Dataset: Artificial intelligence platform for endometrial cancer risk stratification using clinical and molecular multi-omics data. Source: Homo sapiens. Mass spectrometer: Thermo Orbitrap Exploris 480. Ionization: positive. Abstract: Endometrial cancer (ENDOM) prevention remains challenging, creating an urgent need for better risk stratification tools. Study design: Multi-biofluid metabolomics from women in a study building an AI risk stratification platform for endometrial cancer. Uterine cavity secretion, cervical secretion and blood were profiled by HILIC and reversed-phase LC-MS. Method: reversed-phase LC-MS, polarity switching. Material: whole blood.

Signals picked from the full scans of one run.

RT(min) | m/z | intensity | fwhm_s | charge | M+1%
1.21 | 234.982 | 5.0e6 | 9 | 1 | 7
1.21 | 204.063 | 3.2e6 | 9 | - | -
1.21 | 332.958 | 1.4e6 | 13 | - | -
1.21 | 266.930 | 7.4e5 | 10 | - | -
1.21 | 194.038 | 6.5e5 | 12 | - | -
1.21 | 193.043 | 6.4e5 | 13 | - | -
1.21 | 248.081 | 4.1e5 | 7 | - | -
1.21 | 248.027 | 4.1e5 | 8 | - | -
1.21 | 268.980 | 4.1e5 | 11 | - | -
1.22 | 169.036 | 5.9e6 | 26 | - | -
1.22 | 250.956 | 2.5e6 | 11 | - | -
1.22 | 88.023 | 1.9e6 | 11 | - | -
1.22 | 228.974 | 1.1e6 | 7 | - | -
1.22 | 269.037 | 9.1e5 | 7 | - | -
1.22 | 295.003 | 8.3e5 | 9 | - | -
1.22 | 257.993 | 7.6e5 | 10 | - | -
1.22 | 285.014 | 7.1e5 | 6 | - | -
1.22 | 123.044 | 6.5e5 | 9 | - | -
1.22 | 390.051 | 6.3e5 | 12 | - | -
1.22 | 334.054 | 5.8e5 | 7 | - | -
1.22 | 432.031 | 4.7e5 | 12 | - | -
1.22 | 310.977 | 4.5e5 | 7 | - | -
1.22 | 398.986 | 4.4e5 | 14 | - | -
1.23 | 226.045 | 5.2e6 | 9 | 1 | 12
1.23 | 242.019 | 2.0e6 | 11 | - | -
1.23 | 316.984 | 1.8e6 | 12 | - | -
1.23 | 416.056 | 7.8e5 | 9 | - | -
1.23 | 105.996 | 7.1e5 | 18 | - | -
1.23 | 406.025 | 6.7e5 | 5 | - | -
1.23 | 203.973 | 6.3e5 | 16 | - | -
1.23 | 371.057 | 5.7e5 | 20 | - | -
1.23 | 232.103 | 5.2e5 | 15 | - | -
1.23 | 414.961 | 5.0e5 | 7 | - | -
1.23 | 578.967 | 4.6e5 | 18 | - | -
1.23 | 388.058 | 4.6e5 | 9 | - | -
1.24 | 182.081 | 2.9e6 | 11 | - | -
1.24 | 218.139 | 1.2e6 | 7 | - | -
1.24 | 180.894 | 4.6e5 | 15 | - | -
1.24 | 321.131 | 4.3e5 | 11 | - | -
1.25 | 165.055 | 1.6e6 | 9 | - | -
1.25 | 136.076 | 1.5e6 | 9 | - | -
1.25 | 207.051 | 1.1e6 | 24 | - | -
1.25 | 267.004 | 5.1e5 | 11 | - | -
1.25 | 400.080 | 4.6e5 | 9 | - | -
1.26 | 120.081 | 4.2e6 | 3 | - | -
1.26 | 508.989 | 1.8e6 | 16 | - | -
1.26 | 376.932 | 1.1e6 | 14 | - | -
1.26 | 442.961 | 8.6e5 | 15 | - | -
1.26 | 673.116 | 7.5e5 | 20 | - | -
1.26 | 553.979 | 4.4e5 | 20 | - | -
1.26 | 361.960 | 4.3e5 | 16 | - | -
1.29 | 175.002 | 3.3e6 | 10 | - | -
1.29 | 278.954 | 1.0e6 | 22 | - | -
1.29 | 471.976 | 8.5e5 | 22 | - | -
1.29 | 606.972 | 5.5e5 | 29 | - | -
1.29 | 376.993 | 4.1e5 | 9 | - | -
1.30 | 124.024 | 6.0e6 | 9 | - | -
1.30 | 181.010 | 2.4e6 | 9 | - | -
1.30 | 212.958 | 2.0e6 | 10 | - | -
1.30 | 426.986 | 1.5e6 | 15 | - | -
1.30 | 177.061 | 1.2e6 | 30 | - | -
1.30 | 235.057 | 9.0e5 | 30 | - | -
1.30 | 218.966 | 7.0e5 | 8 | - | -
1.30 | 214.956 | 5.0e5 | 7 | - | -
1.30 | 279.057 | 4.9e5 | 38 | - | -
1.30 | 575.015 | 4.8e5 | 10 | - | -
1.30 | 539.001 | 4.2e5 | 22 | - | -
1.31 | 360.958 | 3.7e6 | 18 | - | -
1.31 | 216.015 | 1.5e6 | 27 | - | -
1.31 | 196.984 | 1.2e6 | 9 | - | -
1.31 | 202.992 | 1.2e6 | 8 | - | -
1.31 | 219.083 | 1.1e6 | 34 | - | -
1.31 | 524.964 | 9.9e5 | 14 | - | -
1.31 | 411.010 | 9.9e5 | 17 | - | -
1.31 | 493.012 | 8.7e5 | 11 | - | -
1.31 | 264.976 | 4.2e5 | 20 | - | -
1.32 | 130.086 | 3.7e6 | 9 | - | -
1.32 | 374.056 | 1.8e6 | 9 | - | -
1.32 | 292.053 | 6.0e5 | 10 | - | -
1.32 | 406.004 | 4.4e5 | 3 | - | -
1.32 | 184.980 | 4.3e5 | 8 | - | -
1.33 | 390.030 | 1.1e6 | 7 | 1 | 21
1.33 | 263.985 | 5.5e5 | 15 | - | -
1.34 | 344.984 | 5.9e6 | 24 | 1 | 13
1.34 | 226.024 | 5.5e6 | 11 | 1 | 11
1.34 | 119.019 | 4.2e6 | 10 | - | -
1.34 | 329.007 | 3.5e6 | 21 | - | -
1.34 | 191.077 | 2.7e6 | 32 | - | -
1.34 | 241.998 | 2.6e6 | 10 | - | -
1.34 | 405.947 | 1.1e6 | 42 | - | -
1.35 | 169.095 | 1.5e6 | 24 | - | -
1.35 | 155.079 | 5.7e5 | 23 | - | -
1.36 | 70.013 | 4.3e6 | 13 | - | -
1.36 | 313.025 | 1.7e6 | 10 | - | -
1.36 | 381.013 | 1.5e6 | 21 | 1 | 27
1.36 | 331.004 | 5.6e5 | 18 | - | -
1.36 | 99.531 | 4.8e5 | 14 | - | -
1.37 | 771.002 | 4.8e5 | 18 | - | -
1.37 | 70.514 | 4.6e5 | 9 | - | -
1.38 | 83.038 | 1.4e6 | 9 | - | -
1.38 | 307.007 | 5.5e5 | 7 | - | -
1.38 | 651.132 | 4.8e5 | 17 | - | -
1.38 | 726.023 | 4.8e5 | 20 | - | -
1.38 | 502.972 | 4.7e5 | 19 | - | -
1.38 | 180.966 | 4.2e5 | 8 | - | -
1.38 | 231.022 | 4.1e5 | 9 | - | -
1.40 | 149.018 | 4.6e6 | 9 | - | -
1.40 | 164.992 | 1.4e6 | 8 | - | -
1.41 | 116.986 | 3.4e6 | 14 | - | -
1.41 | 71.529 | 2.5e6 | 6 | - | -
1.41 | 248.005 | 7.5e5 | 25 | - | -
1.42 | 90.526 | 1.4e6 | 28 | - | -
1.42 | 187.045 | 1.2e6 | 7 | - | -
1.42 | 83.015 | 8.7e5 | 22 | - | -
1.42 | 102.022 | 7.5e5 | 27 | - | -
1.42 | 317.084 | 6.7e5 | 28 | - | -
1.42 | 80.532 | 6.6e5 | 18 | - | -
1.42 | 360.033 | 6.2e5 | 31 | - | -
1.42 | 292.992 | 6.0e5 | 27 | - | -
1.42 | 91.542 | 4.4e5 | 23 | - | -
1.43 | 70.013 | 5.7e6 | 3 | - | -
1.43 | 133.097 | 9.8e5 | 24 | - | -
1.43 | 370.052 | 9.2e5 | 8 | - | -
1.43 | 389.013 | 6.2e5 | 16 | - | -
1.43 | 392.034 | 4.7e5 | 10 | - | -
1.44 | 84.081 | 3.1e6 | 23 | - | -
1.44 | 205.056 | 1.2e6 | 7 | - | -
1.44 | 396.988 | 1.1e6 | 15 | - | -
1.44 | 70.065 | 9.2e5 | 29 | - | -
1.44 | 79.520 | 8.7e5 | 26 | - | -
1.44 | 115.087 | 6.4e5 | 28 | - | -
1.44 | 689.083 | 5.0e5 | 30 | - | -
1.44 | 361.029 | 4.8e5 | 19 | - | -
1.44 | 749.010 | 4.3e5 | 18 | - | -
1.44 | 720.012 | 4.1e5 | 13 | - | -
1.45 | 101.008 | 5.3e6 | 11 | - | -
1.45 | 88.023 | 3.5e6 | 15 | - | -
1.45 | 83.038 | 1.5e6 | 9 | - | -
1.45 | 348.070 | 1.3e6 | 11 | - | -
1.45 | 203.023 | 5.1e5 | 8 | - | -
1.45 | 209.027 | 4.3e5 | 8 | - | -
1.46 | 262.982 | 5.7e6 | 31 | - | -
1.46 | 116.986 | 5.5e6 | 7 | - | -
1.46 | 130.086 | 4.3e6 | 22 | - | -
1.46 | 178.059 | 3.4e6 | 34 | - | -
1.46 | 116.071 | 3.0e6 | 32 | - | -
1.46 | 71.530 | 2.8e6 | 5 | - | -
1.46 | 331.054 | 2.4e6 | 29 | 1 | 17
1.46 | 83.536 | 2.0e6 | 22 | - | -
1.46 | 197.101 | 7.9e5 | 22 | - | -
1.47 | 82.014 | 5.9e6 | 26 | - | -
1.47 | 143.036 | 4.7e6 | 58 | - | -
1.47 | 147.113 | 4.3e6 | 30 | - | -
1.47 | 359.031 | 2.9e6 | 31 | - | -
1.47 | 84.011 | 9.4e5 | 23 | - | -
1.47 | 123.040 | 9.1e5 | 24 | - | -
1.47 | 249.002 | 8.6e5 | 22 | - | -
1.47 | 128.071 | 7.0e5 | 7 | - | -
1.47 | 383.965 | 6.1e5 | 42 | - | -
1.47 | 143.030 | 6.1e5 | 74 | - | -
1.47 | 155.082 | 6.0e5 | 5 | - | -
1.47 | 330.009 | 6.0e5 | 20 | - | -
1.47 | 251.086 | 4.5e5 | 12 | - | -
1.47 | 486.996 | 4.5e5 | 13 | - | -
1.48 | 247.004 | 5.1e6 | 28 | - | -
1.48 | 143.038 | 1.1e6 | 49 | - | -
1.48 | 101.025 | 6.5e5 | 14 | - | -
1.48 | 153.041 | 4.5e5 | 10 | - | -
1.49 | 72.028 | 2.8e6 | 18 | - | -
1.49 | 82.998 | 6.9e5 | 11 | - | -
1.49 | 81.014 | 5.5e5 | 17 | - | -
1.49 | 118.035 | 5.2e5 | 19 | - | -
1.49 | 289.041 | 5.1e5 | 5 | - | -
1.49 | 216.994 | 4.5e5 | 16 | - | -
1.51 | 337.049 | 5.2e6 | 36 | - | -
1.51 | 267.059 | 1.5e6 | 6 | - | -
1.51 | 113.035 | 1.2e6 | 6 | - | -
1.51 | 121.016 | 1.1e6 | 13 | - | -
1.51 | 327.067 | 7.4e5 | 5 | - | -
1.51 | 83.016 | 7.3e5 | 5 | - | -
1.52 | 80.034 | 1.4e6 | 20 | - | -
1.52 | 267.111 | 9.0e5 | 5 | - | -
1.52 | 92.040 | 4.7e5 | 9 | - | -
1.52 | 229.000 | 4.6e5 | 24 | - | -
1.53 | 144.032 | 5.1e6 | 61 | 1 | 6
1.53 | 71.530 | 2.5e6 | 13 | - | -
1.53 | 375.007 | 1.6e6 | 22 | 1 | 14
1.53 | 229.104 | 6.8e5 | 19 | - | -
1.53 | 437.051 | 4.8e5 | 16 | - | -
1.53 | 704.037 | 4.7e5 | 36 | - | -
1.54 | 100.024 | 4.1e6 | 29 | - | -
1.54 | 316.083 | 3.3e6 | 35 | - | -
1.54 | 160.045 | 2.9e6 | 64 | - | -
1.54 | 229.155 | 2.9e6 | 5 | 1 | 13
1.54 | 126.022 | 2.0e6 | 56 | - | -
1.54 | 125.025 | 1.6e6 | 50 | - | -
1.54 | 202.056 | 1.1e6 | 47 | - | -
1.54 | 251.137 | 9.5e5 | 6 | - | -
1.54 | 287.047 | 7.6e5 | 12 | - | -
1.54 | 125.028 | 6.3e5 | 15 | - | -
1.54 | 262.165 | 5.1e5 | 5 | - | -
1.54 | 291.019 | 4.1e5 | 16 | - | -
1.54 | 83.022 | 4.1e5 | 33 | - | -
1.55 | 88.023 | 3.4e6 | 8 | - | -
1.55 | 161.041 | 2.1e6 | 72 | - | -
1.55 | 260.050 | 5.7e5 | 22 | - | -
1.55 | 186.043 | 5.2e5 | 32 | - | -
1.56 | 101.008 | 6.3e6 | 7 | - | -
1.56 | 184.046 | 2.7e6 | 60 | - | -
1.56 | 165.051 | 2.7e6 | 26 | 1 | 16
1.56 | 82.998 | 7.3e5 | 3 | - | -
1.56 | 251.026 | 4.7e5 | 17 | - | -
1.57 | 83.038 | 1.4e6 | 5 | - | -
1.57 | 73.532 | 8.4e5 | 20 | - | -
1.57 | 415.068 | 8.3e5 | 41 | - | -
1.57 | 368.999 | 7.7e5 | 72 | - | -
1.57 | 390.981 | 5.5e5 | 22 | - | -
1.58 | 137.046 | 5.8e6 | 23 | 1 | 7
1.58 | 175.048 | 5.7e6 | 3 | 1 | 9
1.58 | 291.070 | 4.5e6 | 3 | - | -
1.58 | 173.079 | 3.6e6 | 3 | - | -
1.58 | 132.138 | 3.5e6 | 3 | - | -
1.58 | 241.155 | 1.9e6 | 3 | - | -
1.58 | 86.060 | 1.2e6 | 4 | - | -
1.58 | 166.073 | 1.2e6 | 3 | - | -
1.58 | 187.045 | 1.1e6 | 3 | - | -
1.58 | 205.056 | 9.2e5 | 3 | - | -
1.58 | 102.092 | 8.3e5 | 5 | - | -
1.58 | 189.052 | 6.7e5 | 3 | - | -
1.58 | 191.022 | 5.1e5 | 3 | - | -
1.59 | 307.044 | 3.0e6 | 3 | - | -
1.59 | 118.123 | 1.3e6 | 6 | - | -
1.59 | 275.111 | 9.6e5 | 3 | - | -
1.59 | 154.050 | 8.0e5 | 3 | - | -
1.59 | 160.076 | 7.4e5 | 3 | - | -
1.59 | 253.067 | 5.3e5 | 3 | - | -
1.59 | 146.154 | 5.0e5 | 3 | - | -
1.60 | 294.155 | 3.7e6 | 5 | 1 | 18
1.60 | 332.111 | 6.0e5 | 4 | - | -
1.60 | 158.154 | 4.2e5 | 9 | - | -
1.62 | 316.137 | 3.0e6 | 5 | 1 | 13
1.62 | 161.019 | 1.6e6 | 3 | - | -
1.62 | 276.145 | 8.1e5 | 5 | - | -
1.62 | 367.150 | 7.8e5 | 5 | - | -
1.63 | 682.054 | 6.0e5 | 17 | - | -
1.63 | 162.043 | 5.5e5 | 31 | - | -
1.64 | 136.048 | 4.5e6 | 53 | 1 | 7
1.64 | 181.038 | 5.5e5 | 51 | - | -
1.64 | 142.071 | 5.4e5 | 14 | - | -
1.64 | 202.092 | 5.2e5 | 40 | - | -
1.65 | 192.066 | 2.5e6 | 5 | 1 | 9
1.65 | 160.060 | 7.9e5 | 36 | - | -
1.65 | 185.083 | 6.1e5 | 3 | - | -
1.65 | 253.056 | 6.1e5 | 4 | - | -
1.65 | 85.029 | 5.1e5 | 7 | - | -
1.65 | 144.039 | 4.9e5 | 20 | - | -
1.65 | 467.992 | 4.3e5 | 15 | - | -
1.66 | 82.537 | 5.9e6 | 9 | - | -
1.66 | 209.092 | 2.5e6 | 5 | 1 | 11
1.66 | 231.074 | 2.2e6 | 5 | 1 | 11
1.66 | 94.065 | 1.2e6 | 5 | - | -
1.66 | 332.048 | 4.2e5 | 40 | - | -
1.66 | 327.021 | 4.2e5 | 14 | - | -
1.67 | 162.066 | 2.0e6 | 44 | 1 | 18
1.67 | 223.106 | 5.7e5 | 5 | - | -
1.67 | 146.060 | 4.8e5 | 6 | - | -
1.67 | 698.029 | 4.6e5 | 15 | - | -
1.67 | 83.039 | 4.3e5 | 12 | - | -
1.68 | 203.076 | 2.1e6 | 56 | - | -
1.68 | 162.030 | 7.8e5 | 73 | - | -
1.68 | 434.065 | 6.5e5 | 9 | - | -
1.68 | 374.056 | 5.6e5 | 7 | - | -
1.68 | 83.060 | 5.2e5 | 38 | - | -
1.69 | 270.059 | 5.7e6 | 7 | 1 | 16
1.69 | 353.025 | 3.4e6 | 33 | 1 | 15
1.69 | 88.023 | 3.2e6 | 31 | - | -
1.69 | 163.063 | 2.6e6 | 42 | - | -
1.69 | 368.039 | 1.9e6 | 6 | - | -
1.69 | 352.062 | 1.6e6 | 7 | - | -
1.69 | 189.135 | 1.4e6 | 32 | - | -
1.69 | 221.087 | 1.4e6 | 39 | - | -
1.69 | 143.019 | 1.4e6 | 70 | - | -
1.69 | 338.051 | 1.2e6 | 32 | - | -
1.69 | 82.998 | 1.1e6 | 11 | - | -
1.69 | 203.150 | 8.5e5 | 40 | - | -
1.69 | 450.041 | 8.4e5 | 7 | - | -
1.69 | 380.033 | 8.3e5 | 5 | - | -
1.69 | 412.070 | 7.7e5 | 6 | - | -
1.69 | 339.047 | 7.4e5 | 26 | - | -
1.69 | 288.070 | 7.0e5 | 7 | - | -
1.69 | 184.040 | 6.7e5 | 4 | - | -
1.69 | 540.075 | 5.1e5 | 5 | - | -
1.69 | 362.022 | 5.0e5 | 5 | - | -
1.69 | 384.013 | 5.0e5 | 7 | - | -
1.69 | 257.062 | 4.8e5 | 9 | - | -
1.69 | 124.087 | 4.4e5 | 6 | - | -
1.69 | 591.062 | 4.2e5 | 6 | - | -
1.69 | 374.097 | 4.1e5 | 8 | - | -
1.70 | 286.037 | 5.5e6 | 7 | 1 | 12
1.70 | 226.024 | 5.3e6 | 5 | 1 | 7
1.70 | 110.071 | 5.2e6 | 37 | 1 | 8
1.70 | 149.060 | 4.5e6 | 5 | 1 | 13
1.70 | 131.049 | 3.0e6 | 5 | 1 | 13
1.70 | 170.092 | 2.9e6 | 37 | - | -
1.70 | 391.094 | 2.9e6 | 4 | 1 | 28
1.70 | 371.145 | 2.9e6 | 5 | 1 | 35
1.70 | 84.081 | 2.8e6 | 15 | - | -
1.70 | 95.049 | 2.6e6 | 5 | - | -
1.70 | 222.044 | 2.5e6 | 5 | 1 | 11
1.70 | 364.055 | 2.4e6 | 7 | 1 | 28
1.70 | 107.049 | 2.4e6 | 5 | - | -
1.70 | 518.214 | 2.1e6 | 3 | 1 | 38
1.70 | 79.054 | 1.8e6 | 5 | - | -
1.70 | 375.116 | 1.8e6 | 3 | - | -
1.70 | 241.998 | 1.6e6 | 4 | - | -
1.70 | 393.127 | 1.6e6 | 5 | 1 | 40
1.70 | 353.134 | 1.4e6 | 5 | 1 | 31
1.70 | 91.054 | 1.4e6 | 5 | - | -
1.70 | 413.155 | 1.1e6 | 5 | 1 | 38
1.70 | 428.048 | 9.4e5 | 6 | - | -
1.70 | 562.177 | 9.1e5 | 3 | - | -
1.70 | 397.111 | 9.0e5 | 3 | - | -
1.70 | 158.092 | 8.6e5 | 8 | - | -
1.70 | 534.191 | 8.1e5 | 3 | - | -
1.70 | 121.065 | 6.9e5 | 5 | - | -
1.70 | 204.033 | 6.5e5 | 5 | - | -
1.70 | 487.125 | 6.2e5 | 4 | - | -
1.70 | 343.125 | 6.1e5 | 5 | - | -
1.70 | 473.096 | 6.0e5 | 5 | - | -
1.70 | 536.103 | 6.0e5 | 7 | - | -
1.70 | 77.039 | 5.8e5 | 5 | - | -
1.70 | 121.078 | 5.7e5 | 5 | - | -
1.70 | 444.025 | 5.6e5 | 5 | - | -
1.70 | 469.114 | 5.6e5 | 3 | - | -
1.70 | 520.126 | 5.4e5 | 7 | - | -
1.70 | 304.045 | 4.9e5 | 4 | - | -
1.70 | 118.065 | 4.9e5 | 7 | - | -
1.70 | 496.124 | 4.7e5 | 9 | - | -
1.70 | 578.154 | 4.5e5 | 3 | - | -
1.70 | 316.047 | 4.2e5 | 7 | - | -
1.71 | 331.044 | 3.3e6 | 48 | - | -
1.71 | 366.088 | 1.1e6 | 7 | - | -
1.71 | 93.070 | 9.9e5 | 6 | - | -
1.71 | 457.119 | 9.1e5 | 4 | - | -
1.71 | 302.010 | 8.5e5 | 6 | - | -
1.71 | 511.089 | 8.3e5 | 5 | - | -
1.71 | 471.146 | 7.9e5 | 4 | - | -
1.71 | 204.042 | 7.3e5 | 5 | - | -
1.71 | 177.018 | 6.1e5 | 112 | - | -
1.71 | 533.070 | 5.4e5 | 5 | - | -
1.71 | 202.071 | 5.1e5 | 5 | - | -
1.71 | 517.129 | 4.3e5 | 3 | - | -
1.71 | 180.041 | 4.1e5 | 40 | - | -
1.73 | 257.075 | 1.2e6 | 49 | - | -
1.73 | 240.055 | 9.4e5 | 5 | - | -
1.73 | 348.078 | 6.6e5 | 5 | - | -
1.73 | 551.069 | 4.1e5 | 6 | - | -
1.74 | 184.082 | 4.0e6 | 48 | - | -
1.74 | 179.076 | 3.0e6 | 40 | - | -
1.74 | 181.074 | 4.9e5 | 41 | - | -
1.74 | 158.049 | 4.3e5 | 36 | - | -
1.75 | 97.991 | 2.2e6 | 51 | - | -
1.76 | 102.055 | 5.6e5 | 99 | - | -
1.77 | 70.013 | 4.0e6 | 5 | - | -
1.78 | 161.030 | 6.1e6 | 84 | - | -
1.78 | 203.113 | 2.0e6 | 36 | - | -
1.78 | 80.050 | 1.1e6 | 97 | - | -
1.79 | 117.022 | 1.1e6 | 55 | - | -
1.79 | 198.989 | 1.0e6 | 121 | - | -
1.80 | 100.076 | 6.1e6 | 2 | - | -
1.80 | 179.040 | 2.7e6 | 78 | - | -
1.80 | 431.046 | 8.0e5 | 46 | 1 | 40
1.82 | 137.029 | 1.2e6 | 64 | - | -
1.82 | 82.998 | 8.8e5 | 45 | - | -
1.82 | 660.070 | 4.9e5 | 42 | - | -
1.85 | 70.013 | 4.6e6 | 9 | - | -
1.85 | 104.992 | 3.0e6 | 8 | - | -
1.85 | 186.080 | 6.7e5 | 30 | - | -
1.85 | 254.045 | 6.1e5 | 42 | - | -
1.86 | 82.537 | 3.5e6 | 23 | - | -
1.86 | 243.020 | 5.3e5 | 50 | - | -
1.87 | 326.024 | 5.6e5 | 51 | - | -
1.87 | 676.048 | 4.5e5 | 42 | - | -
1.89 | 143.055 | 2.2e6 | 42 | - | -
1.89 | 303.077 | 1.6e6 | 36 | 1 | 31
1.89 | 163.027 | 1.1e6 | 68 | - | -
1.89 | 278.010 | 5.8e5 | 64 | - | -
1.89 | 303.052 | 4.6e5 | 46 | - | -
1.90 | 180.978 | 2.5e6 | 122 | - | -
1.90 | 325.023 | 1.5e6 | 41 | - | -
1.90 | 284.047 | 1.0e6 | 62 | - | -
1.90 | 240.987 | 8.9e5 | 69 | - | -
1.91 | 261.031 | 3.2e6 | 50 | 1 | 28
1.91 | 99.979 | 7.2e5 | 106 | - | -
1.91 | 165.001 | 5.4e5 | 54 | - | -
1.92 | 71.029 | 6.3e6 | 12 | - | -
1.92 | 404.993 | 1.0e6 | 70 | - | -
1.92 | 183.011 | 5.4e5 | 30 | - | -
1.92 | 467.992 | 4.5e5 | 58 | - | -
1.94 | 259.999 | 6.8e5 | 66 | - | -
